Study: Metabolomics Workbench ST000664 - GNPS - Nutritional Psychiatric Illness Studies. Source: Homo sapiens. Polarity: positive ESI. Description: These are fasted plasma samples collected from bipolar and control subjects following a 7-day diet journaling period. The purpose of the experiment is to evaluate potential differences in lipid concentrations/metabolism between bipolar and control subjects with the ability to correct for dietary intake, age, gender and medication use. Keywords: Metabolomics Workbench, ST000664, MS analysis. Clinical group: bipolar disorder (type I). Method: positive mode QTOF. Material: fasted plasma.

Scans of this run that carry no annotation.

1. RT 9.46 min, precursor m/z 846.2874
147.0656 1
149.0429 1
184.0734 1
207.0327 5
209.0097 1
221.0839 15
225.0376 1
239.0955 2
281.0526 5
295.1034 16
313.1137 1
355.0711 2
369.1198 14
443.1407 1
517.1522 2
591.1782 1
601.5085 1
661.6022 2
661.6189 1
665.2061 1
739.2120 1
787.5690 1
787.5897 1
788.6003 1
788.6266 1
829.2683 5
846.2941 100

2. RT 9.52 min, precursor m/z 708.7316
59.0628 11
83.0876 1
255.2051 1
295.2278 1
299.2622 1
305.2466 1
367.3416 2
369.3507 12
371.3674 2
393.3643 1
411.3536 10
593.4953 1
593.5170 3
593.5451 1
632.6217 1
649.5507 1
650.6801 4
673.5793 6
690.6454 3
690.6951 3
691.4961 1
691.5897 2
708.7314 100

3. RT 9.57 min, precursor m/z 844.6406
59.0640 6
100.1084 2
184.0750 15
195.0359 5
397.3088 3
522.5231 5
523.5186 7
543.4302 3
547.4602 5
548.4591 3
601.5004 4
622.4879 2
680.6099 9
680.6462 3
749.4702 2
782.5674 4
786.5973 100
809.7597 6
826.7520 9
827.6450 5
827.6996 4
827.7314 5
827.7738 40

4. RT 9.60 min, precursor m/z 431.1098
116.9682 16
134.9797 4
195.0359 67
237.0830 100
431.1108 9

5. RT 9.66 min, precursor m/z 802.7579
184.0739 9
262.2526 2
264.2703 17
282.2814 2
284.2986 2
491.4099 4
493.4270 8
502.4989 16
503.4051 8
504.5040 3
505.4294 15
507.4482 8
509.4444 2
520.5047 10
522.5223 25
531.4361 3
540.5349 12
543.4424 5
545.4576 13
546.5271 2
547.4734 12
559.4698 6
561.4919 8
573.4824 7
575.5007 4
585.4871 4
587.4958 4
601.5175 21
744.5729 5
767.6469 3
784.5751 3
784.7526 100
784.8079 2
785.6641 5
802.7574 100

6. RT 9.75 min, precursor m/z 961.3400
59.0617 9
467.3553 4
517.3467 7
921.6677 9
921.7041 15
925.7877 6
943.7836 9
961.3335 100

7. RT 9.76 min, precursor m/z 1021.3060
59.0629 97
195.0354 100
827.1555 28

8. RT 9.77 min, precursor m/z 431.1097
116.9685 16
134.9784 4
195.0358 74
237.0831 100
431.1110 10

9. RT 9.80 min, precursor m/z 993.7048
116.9691 8
195.0357 100
647.4859 4
647.5052 4
648.5018 12
672.5081 4
674.4897 3
771.6503 4
847.6770 5
848.6724 5
872.6715 3
933.6251 2
978.8093 6
993.7034 75

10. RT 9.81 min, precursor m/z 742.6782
71.0858 1
183.1770 1
184.0745 1
239.2354 1
430.3656 1
439.3682 2
440.3833 7
441.3768 4
441.3907 3
467.4063 12
468.4079 24
469.4174 22
483.4315 3
495.4266 2
495.4464 2
496.4404 23
497.4478 25
523.4760 6
524.4755 16
525.4743 27
525.5238 1
527.0958 1
537.4927 1
551.5044 3
552.5010 7
553.4990 9
553.5299 1
580.5565 1
581.5358 2
581.5565 1
627.5400 2
707.5198 3
707.5555 2
707.5967 1
725.6503 1
742.6807 100

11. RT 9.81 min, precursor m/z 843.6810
243.2116 3
261.2215 7
262.2246 4
263.2370 3
264.2412 2
285.2415 3
317.2491 2
337.2742 6
338.2775 4
520.4434 3
543.4370 5
544.4427 9
545.4551 59
546.4587 100
547.4711 55
548.4741 93
550.4879 2
571.4725 6
572.4724 14
573.4883 3
574.4876 7
597.4860 35
598.4896 88
599.5017 22
600.5055 54
601.5192 4
602.5170 8
626.5226 4
808.6874 12
826.6964 86
841.0126 5

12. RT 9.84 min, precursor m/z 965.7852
217.0159 3
429.3716 100
430.3780 4
445.3680 15
487.4268 3
644.4246 3
771.6072 2
771.6422 50
847.6600 2
905.5972 4
947.7199 6
948.8236 3
965.7838 68

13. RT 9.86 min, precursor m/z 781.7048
59.0629 11
184.0719 1
223.0441 1
463.2979 1
467.4063 2
475.3312 1
476.3366 1
493.4224 1
495.4378 1
496.4475 1
509.4568 1
521.4527 2
523.4805 1
538.4854 1
549.4774 1
564.4915 1
579.5068 1
580.5367 1
597.4742 1
598.4769 2
721.4636 1
721.5062 1
722.4833 4
722.5252 1
746.6259 4
764.6360 1
781.6971 100

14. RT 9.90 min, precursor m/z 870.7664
261.2199 5
262.2253 4
263.2319 2
337.2727 4
338.2773 5
547.4695 6
548.4744 12
549.4766 11
551.5057 3
569.4551 2
570.4565 4
571.4689 20
572.4736 47
573.4798 71
574.4901 58
575.4925 69
576.5010 19
577.5064 21
595.4678 4
596.4725 17
597.4777 27
598.4860 37
599.4946 44
600.5001 18
601.5081 20
602.5188 4
603.5251 4
624.5034 4
625.5051 5
835.7095 11
852.7124 3
853.7167 100
867.9374 5

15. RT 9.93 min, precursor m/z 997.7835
116.9673 3
184.0726 3
195.0354 44
196.0392 10
429.3712 100
430.3791 2
445.3663 10
823.6714 3
824.6577 2
915.6863 5

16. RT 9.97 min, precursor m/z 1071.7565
116.9685 5
195.0363 94
1071.7543 100

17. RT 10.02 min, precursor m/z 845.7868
211.2067 3
245.2276 2
261.2221 5
262.2252 2
263.2378 7
264.2414 4
285.2423 4
337.2737 4
338.2775 2
522.4600 2
545.4565 18
546.4592 33
547.4704 79
548.4731 100
549.4858 20
550.4915 34
571.4715 7
572.4754 15
573.4886 15
574.4908 30
575.5033 4
576.5061 9
599.5024 57
600.5049 96
601.5177 10
602.5215 25
810.7052 12
828.7130 79
843.0214 7

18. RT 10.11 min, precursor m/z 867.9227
161.1295 7
523.4646 26
533.4583 23
535.4650 60
535.4878 23
537.4891 6
547.4601 15
547.4987 16
550.5543 13
551.5085 30
552.4833 13
561.4784 10
563.7596 8
563.7899 96
564.7780 10
564.7999 100
565.7979 32
568.5518 13
573.4728 20
573.4908 27
580.5267 44
580.5714 7
587.5106 34
595.8236 26
597.4921 7
600.5042 14
601.5218 17
611.8798 82
612.8849 66
613.8899 7
799.6695 16
807.6623 36
809.5676 28
850.6950 12
850.7279 12
850.7579 12

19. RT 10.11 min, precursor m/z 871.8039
163.1483 3
243.2107 6
244.2140 3
261.2213 12
262.2249 6
263.2371 5
264.2399 3
313.2735 7
314.2770 4
317.2477 3
337.2734 8
338.2773 5
524.4530 2
547.4686 4
548.4731 6
549.4858 3
550.4889 5
571.4709 13
572.4739 26
573.4855 68
574.4882 95
575.5005 68
576.5033 97
577.5160 5
578.5197 9
597.4860 50
598.4890 86
599.5012 31
600.5042 60
601.5175 6
602.5198 14
625.5132 2
626.5192 6
836.7170 20
854.7266 100
868.9521 8

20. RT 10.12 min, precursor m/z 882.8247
197.0794 4
203.1783 4
262.2524 6
269.2272 5
287.2371 7
299.2595 5
337.2736 6
339.2892 6
535.4722 6
537.4853 4
559.4709 5
561.4858 100
563.5014 17
573.4872 6
574.4881 4
575.4990 6
576.5057 4
583.4690 8
584.5733 7
585.4879 23
587.5005 8
589.5201 3
595.4658 2
597.4845 9
598.4888 4
599.5027 6
600.5054 3
601.5172 5
602.5814 5
609.4866 5
623.5026 26
625.5150 13
800.6805 5
847.7133 4
864.8104 43
865.7233 40

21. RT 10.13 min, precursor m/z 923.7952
289.2523 1
337.2740 1
574.4905 1
575.4958 1
576.5036 3
577.5083 4
578.5123 2
597.4865 1
598.4901 3
599.5003 7
600.5054 12
601.5128 2
602.5145 2
603.5270 1
623.4997 1
624.5054 2
625.5161 11
626.5211 22
627.5323 2
628.5352 4
649.5093 1
650.5107 1
652.5370 1
888.7495 2
906.7599 21
923.7839 100

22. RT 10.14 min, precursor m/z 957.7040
626.5233 3
875.7075 100
899.7036 2
957.7071 34

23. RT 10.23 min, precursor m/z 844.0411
184.0716 12
521.4387 5
523.4667 31
523.4872 15
544.5454 26
545.4515 16
546.4606 5
547.4624 82
548.4733 11
571.4717 32
576.5003 16
577.5096 16
577.5399 32
599.5019 100

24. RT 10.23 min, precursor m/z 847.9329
211.2071 2
245.2273 2
263.2386 7
264.2414 3
265.2536 3
285.2432 2
339.2896 2
547.4716 60
548.4748 84
549.4865 73
550.4894 98
551.5019 4
552.5082 6
573.4874 36
574.4907 65
575.5027 33
576.5061 60
577.5160 3
578.5230 5
601.5182 57
602.5211 100
603.5349 4
604.5367 9
812.7180 8
830.7285 39
845.0282 8

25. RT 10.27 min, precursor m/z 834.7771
263.2372 2
521.4531 3
535.4709 100
537.4865 94
547.4720 14
549.4863 41
561.4860 90
563.5012 49
575.5013 98
577.5169 7
589.5168 48
591.5342 3
603.5322 12
817.7256 7
832.0758 2

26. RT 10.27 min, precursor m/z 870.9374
203.1799 3
233.1904 5
261.2188 5
269.2276 4
285.2303 3
287.2370 3
311.2596 3
313.2739 5
337.2732 5
339.2847 4
523.4689 21
547.4708 5
549.4822 71
551.4985 19
571.4712 26
573.4835 100
575.5004 65
577.5192 8
590.5847 5
597.4846 63
599.5004 58
601.5125 12
603.5313 22
625.5167 14
835.7147 10
852.8134 9
853.7228 69

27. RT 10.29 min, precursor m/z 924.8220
203.1797 4
287.2366 6
288.2419 5
313.2586 4
314.2635 4
337.2745 5
338.2771 4
339.2881 6
340.2922 5
429.3718 26
445.3658 6
575.5005 17
576.5045 44
577.5093 43
578.5187 9
579.5262 8
599.5012 36
600.5048 6
601.5153 34
602.5200 68
603.5237 69
604.5373 9
605.5397 10
623.5007 10
624.5046 22
625.5117 40
626.5187 30
627.5294 95
628.5357 4
629.5422 7
649.5135 4
650.5187 17
651.5228 23
889.7525 9
907.7631 100
921.8164 6

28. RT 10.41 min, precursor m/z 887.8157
263.2383 3
563.5041 2
564.5060 4
574.4922 2
575.5057 2
576.5060 4
587.5031 22
588.5068 43
589.5190 54
590.5222 100
591.5353 6
592.5374 12
599.5030 26
600.5070 53
601.5184 20
602.5219 38
604.5364 4
613.5181 3
614.5230 6
628.5385 3
852.7494 5
869.8479 11
870.7613 48

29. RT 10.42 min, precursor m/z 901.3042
203.1806 2
265.2547 2
287.2396 3
288.2406 3
314.2794 2
339.2916 4
340.2931 3
575.5012 3
576.5068 5
577.5170 15
578.5215 33
579.5247 36
580.5311 7
596.8569 9
597.8636 6
599.4988 5
600.5066 13
601.5181 100
602.5213 55
603.5323 53
604.5375 25
605.5376 3
612.8834 6
613.8909 3
626.5229 10
627.5248 14
628.5312 3
629.5445 2
883.7642 28
884.7766 14

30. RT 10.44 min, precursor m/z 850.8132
548.4727 2
549.4856 22
550.4902 61
551.4946 75
552.5060 43
553.5087 45
575.5016 23
576.5056 83
577.5103 100
578.5213 19
579.5233 23
603.5306 6
604.5367 22
605.5399 32
833.7461 7
848.0320 2

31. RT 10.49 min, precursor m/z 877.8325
263.2393 2
264.2407 2
265.2478 2
575.4996 11
576.5050 47
577.5096 91
578.5150 100
579.5234 79
580.5260 61
601.5147 10
602.5202 44
603.5247 88
604.5273 79
605.5373 6
606.5393 6
842.7495 4
860.7660 27
874.9716 4

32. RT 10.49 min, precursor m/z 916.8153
59.0639 11
610.8723 4
611.8779 43
612.8833 100
613.8907 60
614.8940 6
916.8092 45

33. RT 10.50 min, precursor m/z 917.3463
610.8906 3
611.8776 22
612.8815 100
613.8880 76
614.8947 14
914.3887 3
917.3387 79

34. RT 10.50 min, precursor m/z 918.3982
611.8940 5
612.8823 32
613.8871 100
614.8955 32
615.8940 3
915.3867 3

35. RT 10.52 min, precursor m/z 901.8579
263.2385 6
264.2416 3
265.2535 5
266.2574 2
337.2750 2
339.2907 6
340.2927 3
575.5018 6
576.5070 10
577.5181 11
578.5214 18
599.5032 25
600.5060 41
601.5161 77
602.5192 100
603.5325 61
604.5349 81
605.5520 4
606.5507 8
627.5331 13
628.5374 28
630.5505 2
866.7654 12
884.7734 70
898.9044 8

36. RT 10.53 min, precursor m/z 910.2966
263.2365 1
265.2531 1
342.3165 1
528.4856 1
576.4915 1
576.5179 1
577.5267 1
578.5184 4
599.5090 4
599.5273 1
600.5078 5
601.5108 7
602.3148 1
602.5186 9
603.5322 8
604.5351 9
604.8340 1
605.5448 2
605.8383 14
606.5494 2
606.8445 24
607.8503 22
608.8578 18
609.8680 13
609.9102 1
610.8699 11
611.8766 9
612.8882 5
613.8870 2
627.5294 2
628.5327 4
866.7592 1
884.7759 4
901.7967 2
907.3636 1
910.2998 100

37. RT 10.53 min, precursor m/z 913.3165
264.2689 2
591.5304 4
592.5398 2
607.8514 3
608.8603 31
609.8669 35
610.8732 31
611.8789 21
612.8829 12
613.5182 1
613.8907 5
614.6181 1
614.8940 1
625.5179 1
894.8632 7
895.8641 4
896.7734 1
910.3754 1
913.3185 100

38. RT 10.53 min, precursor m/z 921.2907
608.8547 2
609.8676 3
610.8715 2
611.8839 3
612.8861 3
613.8890 17
614.8939 56
615.8961 100
616.8998 87
617.9041 4

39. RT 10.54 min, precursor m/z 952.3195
59.0630 3
203.1796 3
295.2456 3
313.2550 5
339.2868 6
340.2937 3
341.3062 3
576.4926 3
577.5137 3
578.5208 3
599.5037 6
601.5217 11
602.5206 3
603.5320 52
604.5371 100
605.5372 32
606.5513 11
607.5566 4
625.5106 5
626.5200 4
627.5305 13
628.5360 10
629.5457 22
630.5537 23
631.5621 10
649.5211 8
650.5242 17
651.5303 17
652.5378 32
653.5460 36
654.5502 12
655.5660 26
678.5459 8
758.5704 9
934.7917 23
935.7997 44

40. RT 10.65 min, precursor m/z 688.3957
215.1781 2
369.3521 100
397.2299 5
483.3784 4
